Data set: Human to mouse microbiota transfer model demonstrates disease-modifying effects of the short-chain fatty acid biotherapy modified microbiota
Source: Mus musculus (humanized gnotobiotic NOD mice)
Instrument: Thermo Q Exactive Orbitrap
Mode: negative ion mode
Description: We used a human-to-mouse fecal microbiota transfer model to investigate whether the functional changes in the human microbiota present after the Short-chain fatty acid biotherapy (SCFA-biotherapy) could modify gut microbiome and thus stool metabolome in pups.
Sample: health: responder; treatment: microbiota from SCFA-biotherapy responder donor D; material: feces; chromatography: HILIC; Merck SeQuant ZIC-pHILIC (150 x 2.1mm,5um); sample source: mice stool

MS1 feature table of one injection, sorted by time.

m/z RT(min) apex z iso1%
312.1566 7.82 3.2e5 - -
197.0126 7.84 1.2e6 - -
226.0180 7.84 7.1e5 - -
220.0841 7.84 6.6e5 - -
430.2309 7.84 6.2e5 - -
343.0980 7.84 5.9e5 - -
238.1084 7.84 5.1e5 - -
157.9918 7.84 4.7e5 - -
256.0940 7.85 2.0e6 - -
165.0799 7.85 1.2e6 - -
413.1086 7.85 6.8e5 - -
232.1141 7.85 6.3e5 - -
363.1447 7.87 8.5e5 - -
282.2522 7.87 6.8e5 - -
139.0036 7.87 6.4e5 - -
114.9362 7.87 5.7e5 - -
165.0742 7.88 1.0e6 - -
443.2521 7.88 4.9e5 - -
183.0776 7.88 4.4e5 - -
739.4957 7.88 4.2e5 - -
261.0981 7.88 4.2e5 - -
305.0723 7.88 3.7e5 - -
318.1094 7.90 1.7e6 - -
187.0377 7.90 1.1e6 - -
609.7662 7.90 6.8e5 - -
149.0467 7.90 6.5e5 - -
106.0416 7.90 4.7e5 - -
153.0558 7.90 4.0e5 - -
282.0971 7.90 3.8e5 - -
250.0944 7.91 1.5e6 - -
352.1517 7.91 1.1e6 - -
338.1835 7.91 7.5e5 - -
189.0557 7.91 5.4e5 - -
347.1453 7.91 4.9e5 - -
368.1936 7.91 4.4e5 - -
192.0670 7.91 4.2e5 - -
554.1400 7.93 2.6e6 1 21
305.0882 7.93 1.5e6 - -
151.0070 7.93 7.6e5 - -
453.1008 7.93 6.6e5 - -
227.2016 7.93 6.5e5 - -
564.2698 7.93 6.1e5 - -
355.1986 7.93 5.9e5 - -
209.0463 7.93 5.5e5 - -
401.1083 7.93 4.4e5 - -
203.0350 7.93 4.3e5 - -
165.0411 7.94 1.9e6 - -
201.0226 7.94 8.1e5 - -
255.0513 7.94 5.8e5 - -
118.0410 7.94 4.7e5 - -
230.1028 7.94 3.9e5 - -
120.0124 7.94 3.7e5 - -
164.0353 7.94 3.7e5 - -
269.1145 7.94 3.5e5 - -
224.0394 7.94 3.5e5 - -
371.1941 7.94 3.3e5 - -
323.1249 7.94 3.3e5 - -
111.0451 7.94 2.9e5 - -
253.1081 7.96 1.6e6 - -
299.0716 7.96 1.0e6 - -
433.2564 7.96 6.9e5 - -
251.0770 7.96 6.3e5 - -
415.1818 7.96 5.9e5 - -
240.0601 7.96 4.2e5 - -
249.6329 7.96 3.3e5 - -
233.1398 7.96 2.6e5 - -
181.0177 7.97 1.1e6 - -
349.1511 7.97 1.0e6 - -
262.0861 7.97 9.2e5 - -
202.5956 7.97 7.6e5 - -
355.1031 7.97 5.2e5 - -
421.1834 7.97 4.5e5 - -
340.1035 7.97 4.2e5 - -
352.1041 7.97 4.2e5 - -
625.2957 7.97 3.8e5 - -
283.0937 7.97 3.5e5 - -
169.0982 7.97 3.1e5 - -
178.5955 7.99 1.6e6 - -
283.2645 7.99 7.1e5 - -
429.2352 7.99 5.5e5 - -
316.0830 7.99 5.3e5 - -
268.1498 7.99 4.6e5 - -
179.0697 7.99 4.5e5 - -
269.1392 7.99 3.8e5 - -
273.0981 7.99 3.8e5 - -
385.1136 7.99 3.2e5 - -
358.1983 8.00 2.8e6 - -
359.1930 8.00 9.8e5 - -
389.2040 8.00 7.0e5 - -
312.1569 8.00 4.1e5 - -
238.0356 8.00 3.7e5 - -
223.0723 8.00 3.5e5 - -
267.0872 8.00 2.9e5 - -
226.0618 8.00 2.8e5 - -
226.0722 8.02 1.6e6 - -
359.1455 8.02 8.2e5 - -
163.0401 8.02 4.8e5 - -
328.0860 8.03 1.9e6 - -
349.0024 8.03 9.9e5 - -
280.2363 8.03 9.1e5 - -
595.1300 8.03 9.1e5 - -
190.0791 8.03 7.6e5 - -
266.0898 8.03 7.3e5 - -
310.1409 8.03 4.1e5 - -
412.1544 8.03 3.0e5 - -
212.0329 8.05 2.1e6 - -
152.9863 8.05 1.0e6 - -
414.0875 8.05 9.7e5 2 55
333.0975 8.05 9.6e5 - -
300.1566 8.05 9.5e5 - -
169.0176 8.05 8.6e5 - -
361.1297 8.05 6.6e5 - -
375.1876 8.05 6.4e5 - -
237.1243 8.05 5.7e5 - -
177.0405 8.05 4.9e5 - -
400.2199 8.05 4.8e5 - -
375.1306 8.05 4.6e5 - -
117.0192 8.05 4.1e5 - -
599.1512 8.05 4.1e5 - -
293.1502 8.05 3.6e5 - -
272.1260 8.05 3.6e5 - -
333.0288 8.05 3.5e5 - -
172.0403 8.05 3.4e5 - -
166.0455 8.05 3.2e5 - -
311.1063 8.05 3.0e5 - -
297.0616 8.06 2.1e6 - -
144.0453 8.06 1.8e6 - -
123.9020 8.06 9.3e5 - -
465.2355 8.06 4.5e5 - -
319.1515 8.06 3.6e5 - -
414.2349 8.06 2.8e5 - -
229.0822 8.06 2.6e5 - -
188.1122 8.08 1.5e6 - -
295.1303 8.08 7.0e5 - -
131.0373 8.08 5.4e5 - -
250.0720 8.08 4.5e5 - -
388.1698 8.08 3.5e5 - -
205.0353 8.08 3.1e5 - -
829.1811 8.08 3.1e5 - -
528.2759 8.08 3.0e5 - -
364.1627 8.10 7.3e5 - -
388.0708 8.10 4.3e5 - -
610.2350 8.10 3.9e5 - -
289.1076 8.10 3.8e5 - -
267.0512 8.10 3.3e5 - -
111.0199 8.11 2.5e6 - -
614.3921 8.11 1.3e6 - -
633.2951 8.11 6.6e5 - -
311.0771 8.11 5.2e5 - -
596.1333 8.11 3.8e5 - -
158.0280 8.11 3.0e5 - -
449.2030 8.11 2.7e5 - -
209.0226 8.11 2.7e5 - -
227.0674 8.13 1.7e6 - -
190.0698 8.13 1.4e6 - -
184.1092 8.13 7.4e5 - -
173.0819 8.13 6.7e5 - -
297.5637 8.13 6.0e5 - -
214.1143 8.13 4.3e5 - -
217.0915 8.14 8.3e5 - -
166.0538 8.14 6.9e5 - -
243.0986 8.14 5.3e5 - -
207.0391 8.14 5.0e5 - -
424.1911 8.14 3.6e5 - -
216.0600 8.14 3.6e5 - -
342.1498 8.14 3.3e5 - -
476.2253 8.14 3.2e5 - -
169.0982 8.14 2.9e5 - -
233.1395 8.14 2.9e5 - -
311.1242 8.16 2.0e6 - -
633.7952 8.16 5.4e5 - -
239.1028 8.16 5.1e5 - -
615.3906 8.16 3.8e5 - -
437.2053 8.16 3.7e5 - -
459.2466 8.16 2.9e5 - -
175.0248 8.17 1.6e6 - -
206.0128 8.17 1.3e6 - -
251.0230 8.17 6.1e5 - -
173.9975 8.17 5.5e5 - -
247.0720 8.17 4.8e5 - -
245.0125 8.17 3.9e5 - -
419.2150 8.17 3.5e5 - -
467.2149 8.17 3.5e5 - -
162.0559 8.17 2.9e5 - -
114.0686 8.19 1.9e6 - -
493.2307 8.19 4.0e5 - -
247.0611 8.19 4.0e5 - -
259.1493 8.20 1.3e6 - -
675.3891 8.20 1.2e6 1 38
381.1913 8.20 6.6e5 - -
222.1248 8.20 5.9e5 - -
123.0451 8.20 4.4e5 - -
154.9809 8.20 4.3e5 - -
282.1104 8.20 3.8e5 - -
351.1816 8.20 3.4e5 - -
257.1147 8.20 3.3e5 - -
152.0717 8.20 2.8e5 - -
108.0454 8.20 2.8e5 - -
199.0722 8.22 5.5e5 - -
253.1195 8.22 2.8e5 - -
278.1147 8.23 2.8e6 1 16
218.0128 8.23 2.0e6 - -
284.1613 8.23 1.3e6 - -
180.0302 8.23 4.8e5 - -
234.0771 8.23 2.9e5 - -
403.1241 8.23 2.8e5 - -
341.1470 8.25 2.1e6 - -
260.0769 8.25 8.3e5 - -
366.1667 8.25 6.8e5 - -
463.2193 8.25 3.1e5 - -
407.2804 8.25 2.6e5 - -
301.0362 8.26 4.0e5 - -
343.1509 8.26 3.3e5 - -
145.0142 8.28 2.5e6 - -
285.0558 8.28 1.8e6 - -
211.0282 8.28 1.7e6 - -
406.1985 8.28 1.1e6 - -
131.0825 8.28 6.6e5 - -
332.0988 8.28 3.6e5 - -
167.0348 8.29 1.2e6 - -
271.1305 8.29 3.8e5 - -
286.1290 8.29 2.7e5 - -
258.0443 8.31 4.7e5 - -
355.1634 8.31 3.7e5 - -
135.0121 8.31 3.1e5 - -
336.1569 8.31 3.0e5 - -
115.0400 8.32 1.3e6 - -
260.9591 8.32 8.1e5 - -
258.9611 8.32 8.1e5 - -
405.2508 8.32 7.6e5 1 30
231.0984 8.32 6.2e5 - -
271.0938 8.32 3.9e5 - -
127.0036 8.32 3.5e5 - -
374.1573 8.32 3.2e5 - -
350.1840 8.32 3.1e5 - -
551.2429 8.32 3.1e5 - -
333.1348 8.34 1.7e6 1 31
276.1101 8.34 1.2e6 - -
185.6034 8.34 1.0e6 - -
222.0773 8.34 9.5e5 - -
274.1205 8.34 5.8e5 - -
480.2172 8.34 4.7e5 - -
470.3090 8.34 4.0e5 - -
215.1037 8.34 3.8e5 - -
309.1099 8.34 3.5e5 - -
439.1713 8.34 3.0e5 - -
136.0403 8.34 2.9e5 - -
237.0406 8.34 2.8e5 - -
141.0193 8.35 1.8e6 - -
249.0905 8.35 1.7e6 - -
163.0070 8.35 5.1e5 - -
500.2726 8.35 5.0e5 - -
165.0699 8.35 4.9e5 - -
151.0400 8.35 3.2e5 - -
222.1119 8.35 3.0e5 - -
202.0513 8.35 3.0e5 - -
372.2137 8.37 2.3e6 - -
179.0923 8.37 1.8e6 - -
399.0813 8.37 7.6e5 - -
233.0126 8.37 3.4e5 - -
209.0456 8.37 3.2e5 - -
141.0557 8.37 2.9e5 - -
316.1704 8.38 5.7e5 - -
131.0713 8.38 4.2e5 - -
149.0467 8.38 4.2e5 - -
170.0458 8.38 3.6e5 - -
230.1029 8.38 3.0e5 - -
253.1191 8.38 2.8e5 - -
412.1839 8.38 2.7e5 - -
205.0714 8.40 2.0e6 - -
289.0643 8.40 1.9e6 2 33
461.1083 8.40 8.3e5 - -
211.0083 8.40 3.6e5 - -
494.2279 8.40 3.2e5 - -
520.2447 8.40 2.7e5 - -
579.1351 8.41 1.4e6 - -
348.1202 8.41 7.6e5 - -
379.1605 8.41 7.1e5 - -
440.1494 8.41 4.5e5 - -
340.1037 8.41 3.4e5 - -
103.0400 8.43 9.1e5 - -
180.0666 8.43 7.8e5 - -
210.0160 8.43 5.2e5 - -
385.1141 8.43 4.5e5 - -
344.1332 8.43 3.9e5 - -
275.0898 8.43 3.4e5 - -
207.1057 8.43 2.8e5 - -
169.0142 8.44 1.4e6 - -
224.0670 8.44 4.6e5 - -
449.1301 8.44 4.0e5 - -
463.0878 8.44 3.5e5 - -
155.0713 8.44 3.0e5 - -
255.0510 8.44 2.7e5 - -
530.2831 8.44 2.6e5 - -
216.0512 8.46 1.5e6 - -
160.0615 8.46 1.2e6 - -
399.2721 8.46 8.4e5 - -
281.1259 8.46 6.7e5 - -
393.1793 8.46 6.5e5 - -
359.1138 8.46 5.0e5 - -
580.1385 8.46 4.9e5 - -
167.0460 8.46 4.6e5 - -
171.0664 8.46 3.6e5 - -
413.0799 8.46 3.0e5 - -
343.1303 8.47 1.5e6 - -
136.9913 8.47 9.5e5 - -
462.1123 8.47 3.0e5 - -
460.2423 8.49 3.8e5 - -
183.0299 8.49 3.5e5 - -
227.0927 8.49 2.7e5 - -
251.0561 8.50 1.7e6 - -
192.0673 8.50 5.2e5 - -
160.0332 8.50 4.1e5 - -
546.2778 8.50 3.5e5 - -
187.5736 8.50 3.1e5 - -
310.0930 8.50 3.0e5 - -
126.9529 8.52 8.3e5 - -
220.0286 8.52 5.6e5 - -
184.0252 8.52 4.0e5 - -
414.0872 8.52 3.0e5 - -
116.0505 8.52 2.8e5 - -
248.0788 8.53 7.0e5 - -
329.1352 8.53 4.6e5 - -
113.0355 8.53 3.4e5 - -
182.0459 8.55 2.2e6 - -
190.0729 8.55 1.4e6 - -
302.0815 8.55 1.0e6 - -
563.1516 8.55 7.8e5 - -
354.1788 8.55 6.8e5 - -
178.0509 8.55 5.1e5 - -
342.1289 8.55 3.6e5 - -
439.1725 8.55 3.0e5 - -
233.0558 8.55 2.6e5 - -
371.1573 8.56 1.5e6 - -
210.0884 8.56 6.7e5 - -
267.1237 8.56 5.3e5 - -
486.2570 8.56 5.3e5 - -
260.0866 8.56 3.6e5 - -
385.1424 8.56 3.6e5 - -
114.0559 8.58 1.1e6 - -
260.1036 8.58 6.3e5 - -
111.0087 8.59 4.3e5 - -
416.2160 8.59 3.6e5 - -
290.0674 8.59 3.6e5 - -
260.1261 8.59 3.0e5 - -
345.1777 8.61 2.5e6 - -
248.1037 8.61 6.5e5 - -
242.0780 8.61 5.1e5 - -
132.0666 8.61 4.5e5 - -
206.9969 8.61 3.1e5 - -
372.1604 8.61 3.0e5 - -
219.0878 8.61 3.0e5 - -
617.2629 8.63 7.1e5 2 75
276.0995 8.63 3.4e5 - -
295.6093 8.63 2.7e5 - -
199.0613 8.64 2.8e6 1 13
397.1714 8.64 3.4e5 - -
312.1088 8.64 2.8e5 - -
163.0401 8.66 1.8e6 - -
287.0927 8.66 1.0e6 - -
139.0400 8.66 8.8e5 - -
175.9845 8.66 6.0e5 - -
157.0870 8.66 5.0e5 - -
350.1468 8.66 4.5e5 - -
346.1814 8.66 4.1e5 - -
333.0285 8.66 4.0e5 - -
221.0128 8.66 3.7e5 - -
351.1549 8.66 3.1e5 - -
267.0510 8.66 3.0e5 - -
224.0926 8.66 2.9e5 - -
442.1939 8.66 2.8e5 - -
284.0900 8.66 2.8e5 - -
375.1305 8.67 5.6e5 - -
357.1201 8.67 5.0e5 - -
103.0036 8.67 3.7e5 - -
446.2286 8.67 3.1e5 - -
261.0623 8.69 5.3e5 - -
274.1117 8.69 4.7e5 - -
281.1000 8.69 4.2e5 - -
282.1460 8.69 3.4e5 - -
395.2047 8.69 2.7e5 - -
308.1256 8.70 7.5e5 - -
218.0674 8.70 5.8e5 - -
198.0408 8.70 4.2e5 - -
379.1689 8.70 3.7e5 - -
282.0577 8.70 3.3e5 - -
165.0418 8.72 2.1e6 - -
198.0772 8.72 1.5e6 - -
145.0505 8.72 1.5e6 - -
266.0898 8.72 1.2e6 - -
238.0835 8.72 5.5e5 - -
191.0019 8.72 4.3e5 - -
213.0407 8.72 4.0e5 - -
299.1249 8.72 3.8e5 - -
412.1541 8.72 3.7e5 - -
375.1876 8.72 3.7e5 - -
249.0618 8.72 2.9e5 - -
156.0302 8.72 2.9e5 - -
443.1772 8.72 2.7e5 - -
196.1343 8.72 2.6e5 - -
